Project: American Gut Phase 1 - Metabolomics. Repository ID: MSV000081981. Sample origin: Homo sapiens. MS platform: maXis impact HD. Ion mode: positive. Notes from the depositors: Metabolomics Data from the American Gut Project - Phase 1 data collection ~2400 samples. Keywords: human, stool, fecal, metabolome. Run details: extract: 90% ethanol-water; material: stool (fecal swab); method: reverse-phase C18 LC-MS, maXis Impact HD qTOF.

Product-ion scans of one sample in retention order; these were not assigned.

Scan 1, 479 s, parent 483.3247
strong (>30%): 483.324 311.295
medium (5-30%): 312.296 115.109 431.771 133.103 254.141 402.378 178.112 481.360 123.120 480.837 133.084 427.381 359.117 445.322 481.547 361.340 177.124 379.321 117.092 150.050 232.181 396.376 189.161 311.240 337.352 385.219 465.168 429.291
weak (<5%): 137.131 480.570

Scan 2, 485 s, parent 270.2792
strong (>30%): 270.281
medium (5-30%): 241.031 148.096 85.102
weak (<5%): 267.272 206.032

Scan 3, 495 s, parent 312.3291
strong (>30%): 312.329
medium (5-30%): 270.263
weak (<5%): 284.174 277.237 310.128

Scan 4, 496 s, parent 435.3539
strong (>30%): 98.984
medium (5-30%): 197.010 433.280 267.169 311.293 194.994 300.113 159.013 417.314 97.100 178.996
weak (<5%): 214.987 169.202 255.239 113.128 421.352 197.977 312.286 213.004 313.300 319.190 199.011 325.277 196.976 85.105

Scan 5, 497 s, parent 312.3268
strong (>30%): 312.328
medium (5-30%): 255.139 274.103 109.104 238.093 270.280 303.806
weak (<5%): 169.075 218.872 310.260

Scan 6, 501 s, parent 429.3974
strong (>30%): 109.101
medium (5-30%): 411.390 427.304 427.253 393.374 127.111
weak (<5%): 285.294 267.084 110.104 413.400 195.151 267.226 267.266 133.097 232.997 410.388 83.086 277.937 109.081 171.136 229.000 111.108 281.072 230.984 198.992 261.159 303.221 325.303 394.386

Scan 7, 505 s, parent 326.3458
strong (>30%): 326.342 284.297
medium (5-30%): 285.298 286.299 249.162 177.149 180.158 165.087 98.099 196.214 298.202 149.133 251.231
weak (<5%): 212.971 282.316

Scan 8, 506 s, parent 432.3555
strong (>30%): 98.984
medium (5-30%): 325.308 85.103 296.180 109.108 394.375 429.301 130.078 180.981 197.008 211.993 81.070 261.219 232.997 164.982 229.003 164.079 248.169 260.064 267.173 116.992 198.991 305.149 149.100 191.104 213.008 311.293 430.295
weak (<5%): 111.107 264.105

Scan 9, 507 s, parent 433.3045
strong (>30%): 98.984
medium (5-30%): 431.325 213.008 109.103 116.998 214.009 285.077 149.135 192.007 81.067 191.104 194.994 217.004 151.075 214.989 197.011 314.070
weak (<5%): 93.062 325.319 176.982 165.079 189.097 311.291 395.806 431.268 164.081 196.970 232.995 415.315 282.109 180.979 300.074 367.183 272.099 200.972 267.131

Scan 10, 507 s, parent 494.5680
strong (>30%): 98.983 455.330 200.167 101.060 93.072
medium (5-30%): 199.123 123.078 325.333 81.068 203.134 382.350 237.150 267.173 339.323 378.335 405.282 83.086 468.817 492.556 129.049 312.278 446.247

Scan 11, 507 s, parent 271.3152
strong (>30%): 133.100 123.114

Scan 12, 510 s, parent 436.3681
strong (>30%): 98.985
medium (5-30%): 434.298 179.004 116.993 267.172
weak (<5%): 111.115 87.041 229.004 218.854 190.067 199.168 169.207 198.015 407.276 197.015 304.086 354.790

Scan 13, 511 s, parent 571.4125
strong (>30%): 569.404
medium (5-30%): 115.112 173.152 571.407 185.135 275.110 214.156 227.206 175.131 81.032 117.092 289.233 231.194 81.067
weak (<5%): 569.485 87.043 86.061 371.240 568.576 159.141 99.045 101.084 215.140 485.342 327.760 438.030 446.135 568.522 569.578 183.179 79.067 370.256 569.796 116.082 160.124 206.139

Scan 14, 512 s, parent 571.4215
strong (>30%): 569.406 173.153
medium (5-30%): 571.419 117.091 115.111 214.155 227.198 185.134 81.032 243.180 231.195 233.173 568.418 568.559 86.062 389.255 89.061 131.100 228.208 427.311 286.703 275.105 289.233 272.196 353.058 477.789 313.299 349.262 137.112 251.164 161.086 272.702
weak (<5%): 229.143 200.124 429.281 447.300

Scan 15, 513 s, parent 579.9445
strong (>30%): 311.295 173.156 227.202 312.300 185.137
medium (5-30%): 117.087 255.239 298.802 294.287 445.259 124.119 272.191 101.088 158.122 299.251 569.453 238.967 578.343 115.110 578.410 371.230 265.213 283.236 111.115 172.047 317.323 401.285 447.296 235.133 289.217 394.325 519.972

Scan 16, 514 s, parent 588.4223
strong (>30%): 227.199 585.434 586.435
medium (5-30%): 87.047 586.051 89.058 175.136 133.088 233.179 310.316 224.172 228.206 157.126 345.341 182.971 348.284 125.123 223.150 334.202 517.133 338.820 526.426 559.021 86.061 143.112 164.108 199.123 89.019 247.009 273.208 485.410 99.121 163.139 174.156 229.206 335.240

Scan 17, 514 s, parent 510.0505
strong (>30%): 508.544
medium (5-30%): 284.296 117.092 85.102 175.136 233.176 256.267 349.260 108.088
weak (<5%): 87.047 199.173 204.152 227.204 146.098 183.176 253.254 381.332 283.263 238.068 275.087 477.475 507.246 259.155 367.273 508.111 110.979 133.085 238.089 242.286 492.442 508.227 449.703 175.030 177.117 283.163 284.123

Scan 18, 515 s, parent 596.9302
strong (>30%): 227.200
medium (5-30%): 228.203 310.310 593.594 87.044 255.231 311.290 171.137 117.091 595.388 558.008 134.108 83.089 281.016 594.618 227.133 265.169 274.142 594.580 328.332 461.760 145.088 312.306 349.265 227.014 199.162 157.122
weak (<5%): 81.066 186.128 188.147 243.178 517.154 271.140 86.061 115.074 301.222

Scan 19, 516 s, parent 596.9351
strong (>30%): 227.201
medium (5-30%): 228.206 593.604 87.045 593.376 311.305 594.587 133.086 595.392 183.174 89.058 594.312 161.100 221.145 595.309
weak (<5%): 185.118 193.245 245.144 515.335 162.905 214.157 255.227 81.070 99.077 283.183 109.103 176.095 418.381 115.108 130.083 284.811 299.223 452.722 552.398 594.397 171.136

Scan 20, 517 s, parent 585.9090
strong (>30%): 227.201
medium (5-30%): 585.906 87.042 558.019 228.206 583.388 133.086 199.134 582.904 582.377 89.059 345.353 582.868 171.137 311.284 233.154 255.236 569.412 583.919 359.252 200.172 348.338 455.987
weak (<5%): 535.455 217.818 265.166 309.274 422.264 467.305 289.935 440.803 183.176

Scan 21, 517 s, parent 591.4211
strong (>30%): 588.386 588.890 227.199 589.386 591.427
medium (5-30%): 228.207 117.090 199.170 310.305 309.323 255.233 177.114 133.085 339.327 384.733 589.884 172.142 175.136 311.295
weak (<5%): 529.328 268.200 327.308 241.826 199.143 481.832 553.910 290.712 87.043 232.064 339.286 155.146 256.232 377.250 393.211 562.220 572.520

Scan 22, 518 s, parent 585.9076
strong (>30%): 227.200
medium (5-30%): 585.908 583.429 228.205 133.087 117.091 199.173 309.280
weak (<5%): 475.995 279.180 582.857 120.063 228.162 558.022 255.227 171.107 144.101 449.816 107.086 345.364 85.101 247.180 177.110 567.428 583.286

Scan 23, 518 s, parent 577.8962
strong (>30%): 227.200 339.324
medium (5-30%): 228.205 340.331 81.032 575.376 131.071 186.129 345.725 177.116 85.103 232.157 131.098 277.235 175.099 575.417
weak (<5%): 274.127 89.060 206.142 574.494 95.081 175.133 515.443 188.129 319.141 576.332 115.055 489.351 245.734 357.357 560.484 335.261 304.208 558.340 569.347 576.376

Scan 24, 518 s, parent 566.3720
strong (>30%): 227.200 566.372
medium (5-30%): 228.205 89.063 282.272 564.397 311.311 133.089 255.231 279.188 563.889 563.340 86.060 309.279 283.259
weak (<5%): 166.131 131.096 505.589 534.418 199.137 268.855 308.716 309.318 310.306 214.157 563.962 106.127 131.070 240.166 525.420 183.165 157.161 292.210 441.267 157.125 195.037

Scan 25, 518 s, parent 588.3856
strong (>30%): 588.388 227.200
medium (5-30%): 585.905 87.046 586.401 558.016 228.206 199.167
weak (<5%): 117.088 586.050 171.139 255.229 115.074 116.114 203.171 338.252 261.210 115.115 210.113 215.153 183.157 163.949 216.123 345.358 527.371 175.135 206.974 577.391

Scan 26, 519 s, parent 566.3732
strong (>30%): 566.373 227.201
medium (5-30%): 228.212 310.309 563.893 283.262 199.172 89.058
weak (<5%): 282.287 281.295 255.231 236.150 563.111 311.306 564.379 564.408 237.114 176.097 133.084 205.152 223.129 309.331 177.126 275.108 442.783 465.309 563.332 118.004 200.133 272.172 264.265 289.160

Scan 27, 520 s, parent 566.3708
strong (>30%): 566.373 227.199
medium (5-30%): 563.895 310.310 228.206
weak (<5%): 564.386 327.336 282.279 563.373 171.133 89.058 283.262 200.053 309.335 199.130 311.310 135.108 157.014 199.168 256.233 156.989 117.097 367.273 133.085 305.231 165.093 179.117 271.233 443.254 312.320 327.172 83.085 245.146

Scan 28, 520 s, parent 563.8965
strong (>30%): 227.201 561.329
medium (5-30%): 282.278 563.889 310.315 228.208 311.290 309.328 283.281 561.388 309.687 449.177 327.333 117.096 367.260 549.480 227.169 562.316 386.222 98.984 323.204 447.816 87.044 560.347 87.082 463.505 99.041 515.310 133.085 179.103 255.234 257.231
weak (<5%): 171.135 170.106 229.186 281.298

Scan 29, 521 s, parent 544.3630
strong (>30%): 544.359 227.200
medium (5-30%): 228.204 229.201 214.136 541.533 255.234
weak (<5%): 228.809 257.139 225.113 133.083 176.130 183.143 199.163 244.160 283.265 540.532 541.407 170.969 117.088 411.303 183.172 244.846 305.233 477.816 87.044 115.111 486.946 236.073 332.206 375.323 449.367 282.279

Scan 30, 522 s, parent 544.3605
strong (>30%): 544.360 227.200
medium (5-30%): 81.030 228.208
weak (<5%): 542.402 199.170 518.085 380.031 117.092 541.542 198.872 501.751 175.135 85.062 87.043 162.116 183.170 283.271 215.138 312.286 451.306 533.865 542.302 119.083 284.258 395.741 401.215 115.054 115.078 261.168 417.258 442.299

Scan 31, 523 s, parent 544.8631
strong (>30%): 544.864 227.203
medium (5-30%): 244.164 505.342 398.294 487.329 144.096 289.201 382.269 171.137 323.246 117.091 189.066 487.387 541.401 81.031 114.091 177.114 249.038 88.047 541.862 542.520 140.955 504.322 175.133 204.121 291.227 353.216 486.441 203.127 283.269 429.278

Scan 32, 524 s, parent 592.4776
strong (>30%): 117.090 227.202 255.231 592.483 171.139 173.152 175.134 199.169 115.113
medium (5-30%): 86.061 310.309 233.173 590.390 101.097 99.079 87.045 228.203 231.196 311.301 81.030 115.072 480.821 232.195 291.213 189.132 221.143 575.464 75.047 589.378 144.085 255.188 309.321 189.114 452.720 304.207 590.482

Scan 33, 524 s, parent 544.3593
strong (>30%): 544.357
medium (5-30%): 227.201 117.090 183.176 283.262 289.208 115.081 362.287 541.418 312.298 268.936 99.081 123.115 297.169 421.367 542.226 299.140 309.286 372.236 377.209 509.308
weak (<5%): 542.379 293.207 494.019

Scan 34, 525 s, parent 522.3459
strong (>30%): 522.349 227.200
medium (5-30%): 190.905 183.174 477.385 520.576 284.039 305.718 100.084 429.360 87.046 386.396 461.375 155.097 199.130 302.070 133.099 519.259 401.281 505.107 207.155 306.822 227.038
weak (<5%): 99.079 476.094 520.458 257.172 301.056 315.252 519.329 199.160 376.139 505.433 193.127 519.548

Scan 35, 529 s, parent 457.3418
strong (>30%): 457.346
medium (5-30%): 203.125 437.377 227.201 296.162 137.008 225.126 226.202 375.275 178.110 190.900
weak (<5%): 268.179 455.222 391.311 437.456

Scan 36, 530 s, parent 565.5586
strong (>30%): 282.281 565.562 310.311
medium (5-30%): 311.317 299.309 281.294 309.323 311.296 562.319 327.330 283.280 233.171 308.159 563.332 563.534 157.090 103.017 227.204 271.324 157.121 136.104 284.295 339.225 88.042
weak (<5%): 178.970 390.167 204.186 309.254 501.105 185.135 284.817 215.140 562.376 327.305 333.217 563.387

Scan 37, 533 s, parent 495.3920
strong (>30%): 98.984
medium (5-30%): 435.361 457.331 267.172 116.997 436.369 493.219
weak (<5%): 268.174 227.204 437.070 87.041 109.105 133.085 253.981 435.252 205.192 365.168 492.898 323.010 137.009 213.963 437.364 489.700 243.281 475.403 493.372 157.119 349.278

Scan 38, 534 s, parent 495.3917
strong (>30%): 98.983
medium (5-30%): 267.173 435.360 457.347 436.364 268.176 493.549 87.044 100.986 115.074 159.104 133.083
weak (<5%): 493.273 256.233 271.150 155.014 458.342 103.038 261.171 457.386 474.385 479.500 116.995 137.015 285.189 438.199

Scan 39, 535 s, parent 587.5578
strong (>30%): 587.551
medium (5-30%): 117.092 175.133 586.051 203.138 117.059 311.301 585.476 585.949 185.127 391.116 585.380 393.974 411.990 585.428 530.521 171.142 233.174 309.220 160.991 166.094 197.122 236.150 287.939 313.310 349.229 410.963 87.038 227.925 331.957 389.263 584.658 250.970
weak (<5%): 115.077 417.233 572.918

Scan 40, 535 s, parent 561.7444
strong (>30%): 282.280 310.311
medium (5-30%): 309.325 327.338 281.294 559.385 299.307 117.089 124.085 283.280 87.043
weak (<5%): 175.136 186.126 311.309 115.076 559.448 98.986 559.869 447.292 516.351 291.221 281.978 309.910 161.129 342.227 358.065 464.832 558.429
